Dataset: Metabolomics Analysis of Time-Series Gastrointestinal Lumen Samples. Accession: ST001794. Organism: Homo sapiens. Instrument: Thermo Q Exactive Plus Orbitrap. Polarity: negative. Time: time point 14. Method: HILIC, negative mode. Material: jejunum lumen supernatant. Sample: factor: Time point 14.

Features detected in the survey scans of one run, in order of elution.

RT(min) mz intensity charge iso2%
5.30 169.8325 2.0e5 - -
5.30 167.8352 1.8e5 - -
5.30 162.8375 1.6e5 - -
5.30 160.8404 1.6e5 - -
5.30 256.6337 8.0e4 - -
5.31 134.8930 7.5e4 - -
5.31 515.2666 1.5e5 1 -
5.31 128.0666 1.4e5 - -
5.31 75.0071 1.4e5 - -
5.31 254.6219 1.2e5 2 -
5.31 171.8300 1.0e5 - -
5.31 111.0071 8.7e4 - -
5.32 510.2514 5.3e5 1 -
5.32 512.7686 2.4e5 1 -
5.32 534.2490 1.9e5 1 -
5.32 197.8066 1.1e5 - -
5.32 339.0920 2.1e5 1 -
5.32 754.3938 1.2e5 1 16
5.33 277.0950 5.7e5 1 36
5.33 304.1139 2.3e5 1 -
5.33 75.0072 1.4e5 - -
5.33 111.0071 1.1e5 - -
5.33 60.2792 1.2e5 - -
5.33 242.1154 8.6e4 - -
5.33 690.4316 7.8e4 1 -
5.34 197.1281 1.1e5 - -
5.35 103.0021 2.2e5 - -
5.35 390.2385 9.2e4 1 -
5.35 326.1345 8.3e4 - -
5.36 203.1586 3.4e5 1 -
5.36 65.0129 2.0e5 - -
5.36 197.0442 1.1e5 - -
5.36 309.1059 1.0e5 - -
5.37 155.0334 3.7e5 1 -
5.37 305.0867 1.4e5 1 -
5.37 462.2847 1.8e5 - -
5.39 449.2531 1.3e5 1 -
5.39 281.0868 9.2e4 1 -
5.39 112.9840 3.7e5 - -
5.40 61.9868 1.7e5 - -
5.40 87.0072 2.1e5 - -
5.40 225.0685 1.2e5 2 -
5.41 504.3317 2.6e5 1 -
5.42 100.9320 4.4e5 - -
5.42 251.0775 2.4e5 1 4
5.42 191.0547 2.3e5 - -
5.42 235.0713 1.7e5 1 -
5.42 363.1430 1.4e5 1 29
5.43 112.9840 3.5e5 - -
5.43 275.1128 2.2e5 - -
5.43 116.9269 2.2e5 - -
5.43 229.0473 2.0e5 1 32
5.43 367.1021 1.6e5 - -
5.43 195.0861 1.2e5 1 -
5.43 542.2241 1.1e5 1 -
5.44 297.1180 4.8e5 1 3
5.44 287.0893 2.4e5 1 30
5.44 61.9868 2.4e5 - -
5.44 199.0711 1.7e5 1 9
5.44 305.0870 1.7e5 - -
5.44 368.0823 8.3e4 1 -
5.44 136.0388 8.1e4 - -
5.45 140.9845 8.7e4 - -
5.45 256.0454 8.6e4 - -
5.45 351.0922 5.3e5 1 -
5.45 341.0633 5.0e5 1 29
5.45 271.0815 8.0e4 - -
5.46 116.9269 2.4e5 - -
5.46 136.8615 2.3e5 - -
5.47 112.9840 3.7e5 1 -
5.47 395.0970 9.3e4 - -
5.47 111.0072 7.5e4 - -
5.47 165.0753 1.6e5 - -
5.47 300.6366 1.5e5 2 -
5.47 566.3450 1.4e5 1 -
5.47 140.9845 8.6e4 - -
5.47 329.0635 8.3e4 1 -
5.47 119.0333 7.5e4 - -
5.48 497.2875 2.3e5 - -
5.49 160.8404 2.2e5 - -
5.49 162.8375 2.0e5 - -
5.49 197.8065 1.3e5 - -
5.49 293.0868 1.1e5 - -
5.49 257.8182 9.7e4 - -
5.49 195.8095 8.9e4 - -
5.49 255.8212 9.7e4 - -
5.49 167.8352 2.0e5 - -
5.49 171.8300 1.2e5 - -
5.50 169.8324 2.3e5 - -
5.50 566.2755 1.2e5 1 -
5.50 564.3285 1.2e5 1 -
5.50 134.8930 1.1e5 - -
5.51 65.0129 2.4e5 - -
5.52 100.9320 5.6e5 - -
5.52 554.3139 1.2e5 - -
5.52 598.2131 1.1e5 - -
5.52 495.2368 8.2e4 - -
5.52 540.3301 1.4e5 - -
5.52 246.0738 1.2e5 - -
5.53 498.4946 5.8e5 - -
